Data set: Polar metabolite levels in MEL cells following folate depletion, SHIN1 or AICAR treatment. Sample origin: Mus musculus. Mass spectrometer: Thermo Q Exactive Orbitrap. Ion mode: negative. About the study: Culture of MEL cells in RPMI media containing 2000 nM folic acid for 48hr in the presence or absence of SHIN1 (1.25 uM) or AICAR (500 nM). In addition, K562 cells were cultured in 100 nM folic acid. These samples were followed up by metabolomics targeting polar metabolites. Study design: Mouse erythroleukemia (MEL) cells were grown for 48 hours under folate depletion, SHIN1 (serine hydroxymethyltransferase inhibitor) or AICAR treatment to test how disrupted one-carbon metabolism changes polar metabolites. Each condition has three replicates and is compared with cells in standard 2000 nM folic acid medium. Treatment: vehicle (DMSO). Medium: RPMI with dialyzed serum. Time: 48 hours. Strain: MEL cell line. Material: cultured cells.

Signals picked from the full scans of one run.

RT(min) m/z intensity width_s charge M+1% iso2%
9.82 102.056 1.7e7 11 1 4 -
9.82 152.059 3.7e6 11 - - -
9.82 315.081 3.2e6 14 1 9 -
9.82 168.028 3.0e6 16 1 6 -
9.82 75.009 1.3e6 14 - - -
9.82 147.043 1.2e6 14 - - -
9.82 305.051 1.1e6 20 - - -
9.86 329.112 4.1e6 9 1 11 -
9.86 146.040 2.0e6 11 - - -
9.86 146.050 1.8e6 11 - - -
9.86 174.040 1.2e6 14 1 5 -
9.89 408.078 1.8e7 18 1 15 3
9.89 244.059 7.3e6 14 1 6 3
9.89 96.969 7.2e6 14 - - -
9.89 182.058 6.6e6 14 1 5 -
9.89 94.980 6.3e6 89 - - -
9.93 318.083 1.5e6 34 - - -
9.97 137.040 4.0e6 11 - - -
10.01 132.030 2.6e7 11 1 4 1
10.01 75.009 3.6e6 16 1 2 -
10.01 308.079 1.4e6 16 1 11 -
10.05 337.106 3.0e6 14 1 11 -
10.05 322.078 2.7e6 16 1 13 3
10.05 435.078 2.2e6 18 1 19 4
10.05 364.069 1.3e6 14 1 14 -
10.08 164.056 4.4e7 18 1 5 1
10.08 229.011 1.2e6 14 - - -
10.08 304.067 1.2e6 14 1 11 -
10.12 274.056 7.0e6 16 1 12 2
10.12 426.022 6.5e6 16 1 12 3
10.16 337.055 8.5e6 11 1 9 -
10.16 89.024 3.4e6 9 - - -
10.20 147.030 6.8e6 25 1 5 1
10.20 115.003 1.5e6 16 1 4 -
10.24 117.019 5.1e6 9 1 4 -
10.24 89.024 4.8e6 9 1 3 -
10.28 606.074 2.7e7 14 1 19 5
10.28 302.533 5.3e6 14 2 20 -
10.31 613.141 1.7e6 14 1 22 5
10.31 100.004 1.6e6 12 - - -
10.31 202.072 1.5e6 14 1 9 -
10.31 168.990 1.4e6 12 - - -
10.35 258.038 2.9e6 12 1 6 -
10.35 87.009 1.2e6 55 - - -
10.39 231.014 1.3e6 14 1 8 -
10.39 231.051 1.1e6 14 1 8 -
10.43 94.980 6.0e6 12 - - -
10.43 191.019 6.0e6 41 1 7 2
10.43 129.019 3.3e6 30 1 5 -
10.43 209.030 1.2e6 18 1 7 -
10.51 105.019 9.7e6 32 - - -
10.51 163.025 4.4e6 14 1 6 1
10.51 207.014 4.2e6 14 1 8 2
10.54 185.009 1.2e6 25 1 8 -
10.62 94.980 6.1e6 16 - - -
10.62 321.027 2.6e6 23 1 11 -
10.66 185.020 1.5e6 16 - - -
10.70 86.025 1.2e6 9 - - -
10.74 363.001 9.4e7 16 1 12 3
10.74 177.004 2.5e7 18 1 6 1
10.74 362.005 2.3e7 16 - - -
10.74 206.030 5.2e6 14 1 7 -
10.74 355.015 4.2e6 16 1 14 4
10.74 174.004 4.1e6 14 1 6 -
10.74 392.027 3.6e6 11 1 13 -
10.74 134.017 3.4e6 9 - - -
10.74 130.014 3.2e6 14 1 4 -
10.74 112.004 2.9e6 14 - - -
10.74 396.971 2.3e6 16 1 14 16
10.74 259.022 2.2e6 14 1 7 -
10.74 102.019 2.1e6 14 - - -
10.77 106.022 4.7e6 18 - - -
10.77 318.015 2.9e6 11 - - -
10.77 333.059 2.8e6 11 1 12 4
10.77 376.997 1.7e6 16 1 14 -
10.77 107.023 1.2e6 21 - - -
10.81 133.014 9.0e7 14 - - -
10.81 319.011 1.2e7 11 1 11 2
10.81 115.003 7.7e6 11 1 4 -
10.81 114.019 2.1e6 14 1 4 -
10.81 158.009 1.9e6 14 - - -
10.81 275.021 1.2e6 11 - - -
10.85 170.993 1.1e6 11 - - -
10.89 179.056 7.3e6 14 1 7 -
10.89 94.980 6.8e6 112 - - -
10.89 75.009 5.7e6 7 - - -
10.89 86.025 4.2e6 14 - - -
10.89 289.032 2.3e6 14 1 10 -
10.89 96.969 2.1e6 23 - - -
10.89 349.022 1.9e6 9 - - -
10.89 321.046 1.1e6 11 - - -
10.93 393.011 4.7e7 9 1 12 3
10.93 392.015 1.2e7 9 - - -
10.96 75.009 1.2e7 9 1 2 -
11.00 505.987 8.2e7 12 1 12 4
11.00 426.021 7.2e6 11 1 10 -
11.00 263.475 6.6e6 14 2 24 -
11.00 527.956 5.4e6 14 1 25 13
11.00 117.019 1.7e6 9 - - -
11.00 367.486 1.6e6 14 - - -
11.04 423.022 1.7e8 34 1 13 4
11.04 422.026 4.2e7 34 - - -
11.04 438.982 3.4e6 14 1 14 -
11.04 735.981 2.9e6 14 1 30 21
11.04 456.992 2.8e6 23 1 17 -
11.04 647.005 2.7e6 14 1 23 -
11.04 285.049 2.1e6 16 - - -
11.04 72.993 1.4e6 16 - - -
11.04 207.004 1.4e6 18 - - -
11.04 135.022 1.3e6 9 - - -
11.04 207.022 1.2e6 16 - - -
11.08 135.030 7.1e8 20 1 5 1
11.08 207.014 2.0e8 16 1 7 2
11.08 415.036 8.4e6 20 1 15 -
11.08 104.035 2.7e6 7 - - -
11.08 89.024 2.1e6 32 - - -
11.08 88.988 2.0e6 20 - - -
11.08 89.006 1.8e6 11 - - -
11.11 134.047 4.5e6 23 1 7 -
11.11 437.018 3.0e6 27 1 13 -
11.15 565.048 8.3e6 16 1 19 6
11.15 135.033 6.2e6 14 - - -
11.15 135.035 4.5e6 16 - - -
11.15 282.020 1.5e6 14 - - -
11.15 87.009 1.1e6 30 - - -
11.19 176.020 1.5e7 14 1 6 -
11.19 104.035 1.1e7 11 - - -
11.23 228.996 1.7e6 43 - - -
11.23 392.028 1.5e6 11 - - -
11.23 132.030 1.2e6 14 - - -
11.27 135.024 2.3e6 7 - - -
11.27 163.025 1.6e6 32 - - -
11.38 259.022 2.2e6 14 1 9 -
11.42 425.080 3.6e6 14 1 14 8
11.46 184.985 3.2e6 16 1 4 -
11.49 75.009 1.9e6 9 - - -
11.53 118.998 2.9e7 14 1 4 1
11.53 334.010 5.2e6 16 - - -
11.57 335.006 2.1e7 14 1 10 3
11.57 246.990 2.0e6 11 1 6 -
11.65 351.037 2.2e6 41 - - -
11.72 338.066 3.5e6 12 1 11 5
11.72 88.988 3.4e6 9 - - -
11.72 465.982 1.2e6 16 1 11 -
11.80 304.995 1.3e6 14 1 10 -
11.84 165.040 3.6e6 16 1 6 -
11.84 209.030 2.8e6 16 1 7 2
11.84 166.975 1.9e6 11 1 3 -
11.84 313.004 1.6e6 21 1 6 4
11.84 158.009 1.5e6 14 1 5 -
11.88 88.988 5.7e7 11 1 2 1
11.92 220.939 1.1e7 9 1 3 3
11.92 298.916 2.5e6 9 - - -
11.92 148.955 2.0e6 9 - - -
11.92 308.072 1.3e6 16 2 19 -
11.92 233.011 1.1e6 16 1 8 -
11.95 611.146 2.1e7 14 1 25 10
11.95 305.068 1.2e7 14 2 25 -
11.95 210.972 3.3e6 16 - - -
11.95 288.949 2.3e6 16 - - -
11.95 617.154 2.1e6 14 1 21 10
11.95 270.938 1.3e6 16 - - -
11.99 336.057 1.8e6 25 - - -
11.99 103.003 1.1e6 16 - - -
12.03 204.999 1.5e6 16 1 7 -
12.03 204.015 1.2e6 11 - - -
12.07 482.961 3.6e7 16 1 10 3
12.07 402.995 2.4e6 16 1 11 3
12.07 251.961 2.2e6 14 2 23 -
12.09 504.928 2.5e6 13 1 25 17
12.11 304.982 1.1e6 12 1 6 -
12.15 96.960 4.9e6 12 - - -
12.15 194.927 4.6e6 12 - - -
12.15 174.040 1.9e6 14 1 6 -
12.22 338.988 1.9e7 16 1 6 3
12.22 173.009 7.2e6 14 1 6 1
12.22 111.009 5.9e6 21 1 6 -
12.22 129.019 3.2e6 14 1 5 -
12.22 168.990 1.1e6 16 - - -
12.26 191.019 8.9e7 21 1 7 1
12.34 294.993 2.3e6 30 1 5 4
12.38 481.977 1.2e7 14 1 9 3
12.38 251.469 1.6e6 14 2 19 -
12.45 354.061 4.4e6 14 1 11 4
12.45 319.030 1.7e6 28 1 13 -
12.45 372.971 1.7e6 26 1 12 -
12.49 337.041 1.2e6 14 1 13 -
12.65 390.068 9.5e6 19 1 16 3
12.76 304.031 1.4e6 16 1 12 2
12.88 344.026 8.0e6 16 1 14 3
12.88 304.060 1.5e6 14 1 13 4
13.00 334.041 6.6e6 16 1 12 3
13.04 94.980 4.6e6 12 - - -
13.04 116.983 4.5e6 22 1 3 1
13.06 521.982 7.0e6 16 1 12 3
13.08 320.026 5.2e6 14 1 11 2
13.11 94.980 4.4e6 6 - - -
13.28 453.066 1.8e6 12 1 14 3
13.28 226.029 1.4e6 12 1 4 -
13.31 94.980 4.5e6 10 - - -
13.33 347.025 2.8e6 16 1 13 3
13.53 94.980 4.0e6 7 - - -
13.63 127.003 2.0e6 12 1 5 -
13.68 94.980 4.5e6 13 - - -
13.80 94.980 4.9e6 16 - - -
13.90 173.104 1.4e7 19 1 6 -
13.90 173.009 2.6e6 57 1 6 1
13.90 131.082 2.0e6 19 1 5 -
13.92 183.112 1.9e6 21 - - -
13.92 172.958 1.7e6 225 - - -
14.02 94.980 4.5e6 9 - - -
14.46 94.980 4.1e6 4 - - -
14.66 194.906 1.9e6 125 - - -
14.69 94.980 4.7e6 49 - - -
14.69 299.004 4.3e6 21 1 12 2
15.18 94.980 3.9e6 7 - - -
15.66 94.980 4.4e6 33 - - -
15.91 94.981 3.5e6 7 - - -
16.03 94.981 4.0e6 19 - - -
16.30 94.980 3.8e6 33 - - -
16.40 94.981 3.6e6 6 - - -
16.80 94.981 3.4e6 11 - - -
17.13 94.981 3.4e6 15 - - -
17.43 100.985 4.6e6 7 - - -
17.48 94.980 3.6e6 21 - - -
17.81 732.093 1.1e6 16 - - -
17.81 802.738 1.1e6 18 1 10 -
17.84 122.967 4.1e7 34 - - -
17.84 440.860 2.6e7 23 1 5 3
17.84 612.798 2.0e7 20 1 7 3
17.84 140.978 1.3e7 36 - - -
17.84 579.810 6.3e6 17 1 10 -
17.84 559.814 6.2e6 18 1 11 -
17.84 930.691 5.6e6 18 1 14 5
17.84 738.758 5.1e6 16 1 13 -
17.84 791.742 2.9e6 17 1 17 -
17.84 348.387 2.8e6 17 2 47 -
17.84 877.710 1.8e6 17 1 27 -
17.84 683.442 1.6e6 14 - - -
17.84 484.849 1.5e6 23 1 9 -
17.84 789.406 1.5e6 14 1 7 -
17.84 767.416 1.4e6 14 - - -
17.84 613.299 1.3e6 17 2 114 -
17.84 950.689 1.1e6 11 1 17 -
17.86 228.931 8.7e7 28 1 2 1
17.86 400.867 7.8e7 23 1 5 2
17.86 334.896 6.3e7 26 1 4 2
17.86 188.939 5.5e7 31 1 2 1
17.86 294.903 4.8e7 26 1 3 1
17.86 367.882 3.3e7 20 1 5 -
17.86 347.885 3.0e7 21 1 4 -
17.86 268.924 2.1e7 26 1 3 2
17.86 206.949 1.6e7 31 - - -
17.86 506.831 1.5e7 23 1 8 -
17.86 824.727 1.2e7 18 1 9 4
17.86 546.823 9.2e6 23 1 6 4
17.86 312.914 8.7e6 26 1 4 3
17.86 718.762 8.6e6 17 1 10 -
17.86 665.779 7.6e6 18 1 12 -
17.86 632.794 7.2e6 16 1 9 -
17.86 771.746 4.1e6 14 1 19 -
17.86 314.899 3.7e6 23 - - -
17.86 844.725 2.1e6 16 1 21 -
17.86 754.085 1.5e6 13 - - -
17.86 480.852 1.4e6 23 - - -
17.86 686.279 1.3e6 13 2 55 -
17.89 685.777 6.3e6 18 1 12 -
17.89 401.369 3.3e6 18 1 6 -
17.89 368.383 2.9e6 21 2 58 -
17.89 453.849 2.6e6 20 - - -
17.89 526.827 2.2e6 18 - - -
17.89 897.706 1.9e6 14 - - -
17.89 80.012 1.7e6 21 - - -
17.89 666.281 1.2e6 17 2 70 -
17.89 908.708 1.2e6 18 1 11 -
17.89 246.942 1.2e6 27 - - -
17.89 654.788 1.1e6 17 1 11 -
17.91 162.960 6.0e7 30 1 1 1
17.91 100.985 3.0e7 23 - - -
17.91 144.975 4.8e6 37 - - -
17.91 96.988 2.1e6 33 - - -
17.91 652.790 1.2e6 21 - - -
17.93 166.957 1.1e7 30 1 2 -
17.93 184.968 9.0e6 33 - - -
17.93 272.921 1.4e6 28 - - -
17.93 145.983 1.1e6 28 - - -
17.98 726.749 1.8e6 13 1 21 -
17.98 116.959 1.5e6 7 - - -
17.98 746.745 1.4e6 13 1 24 -
18.00 620.784 2.3e6 14 1 15 -
18.00 673.768 2.2e6 13 1 16 -
18.00 693.764 2.0e6 13 1 20 -
18.00 567.801 2.0e6 13 1 15 -
18.00 640.780 1.9e6 14 1 19 -
18.00 946.667 1.3e6 13 1 15 15
18.00 779.733 1.3e6 13 1 15 -
18.00 461.836 1.1e6 13 1 11 -
18.03 408.854 7.9e6 14 1 11 -
18.03 375.869 5.8e6 14 1 12 -
18.03 734.736 2.1e6 10 1 14 7
18.03 587.797 1.7e6 14 1 15 -
18.05 355.872 6.1e6 13 1 9 -
18.05 628.772 4.2e6 11 1 13 7
18.05 562.799 2.8e6 13 1 6 10
18.05 840.703 2.4e6 13 1 13 10
18.05 681.755 1.2e6 9 1 22 -
18.08 456.834 6.7e6 14 1 5 8
18.08 522.805 4.4e6 13 1 7 8
18.08 342.883 1.9e6 13 1 11 -
18.08 648.767 1.1e6 9 1 21 -
18.10 416.841 1.4e7 13 1 8 6
18.10 350.870 1.3e7 14 1 3 6
18.10 383.856 2.0e6 10 1 17 -
18.12 310.877 1.3e7 16 1 4 7
18.12 363.859 2.4e6 10 1 16 -
18.12 644.745 1.9e6 10 1 19 13
18.12 284.898 1.7e6 16 - - -
18.12 578.773 1.3e6 11 - - -
18.15 244.905 1.9e7 16 1 3 7
18.15 472.808 3.1e6 11 1 5 13
18.15 424.828 2.2e6 10 1 28 -
18.15 538.779 2.2e6 13 1 7 17
18.15 371.846 1.2e6 10 1 23 -
18.17 204.913 2.7e7 19 1 3 7
18.17 432.815 6.5e6 11 1 8 12
18.19 326.851 8.2e6 14 1 4 15
18.19 366.844 6.0e6 13 1 4 13
18.19 554.754 1.5e6 11 1 6 21
18.22 178.934 4.9e6 16 - - -
18.22 182.931 4.6e6 20 1 3 8
18.22 448.789 3.6e6 13 1 8 18
18.22 72.970 3.1e6 9 - - -
18.22 200.942 2.3e6 21 1 3 7
18.22 488.782 1.7e6 11 1 6 25
18.27 138.941 1.2e7 20 - - -
18.27 260.879 1.1e7 16 1 3 14
18.27 382.818 3.7e6 13 1 4 22
18.27 94.980 2.9e6 28 - - -
18.27 156.952 2.5e6 20 - - -
18.27 95.986 1.7e6 9 - - -
18.27 118.957 1.5e6 10 - - -
18.29 342.825 5.3e6 14 1 4 21
18.29 94.980 2.9e6 11 - - -
18.29 464.763 2.1e6 11 1 8 28
18.31 220.887 1.9e7 17 1 2 15
18.31 398.792 2.2e6 13 1 4 29
18.31 480.737 1.3e6 14 1 7 33
18.31 320.843 1.2e6 16 1 4 22
18.34 160.949 6.7e6 28 1 3 7
18.34 276.853 6.6e6 16 1 2 21
18.34 72.970 5.0e6 7 - - -
18.34 358.799 2.9e6 16 1 4 27
18.36 116.959 2.1e7 28 1 1 7
18.36 154.915 4.0e6 19 1 1 15
18.36 198.905 3.6e6 20 1 2 14
18.39 72.970 4.4e6 16 - - -
18.41 236.861 1.0e7 19 1 2 21
18.41 95.986 2.2e6 19 - - -
18.41 292.827 2.0e6 16 1 2 31
18.41 139.975 1.7e6 25 - - -
18.43 336.817 1.3e6 16 1 4 30
18.66 94.980 2.7e6 9 - - -
18.66 72.970 1.8e6 7 - - -
18.83 94.980 2.5e6 13 - - -
19.18 94.980 2.6e6 6 - - -
19.28 94.980 2.6e6 28 - - -
19.48 94.981 2.3e6 15 - - -
19.85 94.980 2.4e6 16 - - -
20.35 94.980 2.5e6 30 - - -
20.63 94.980 2.3e6 5 1 1 -
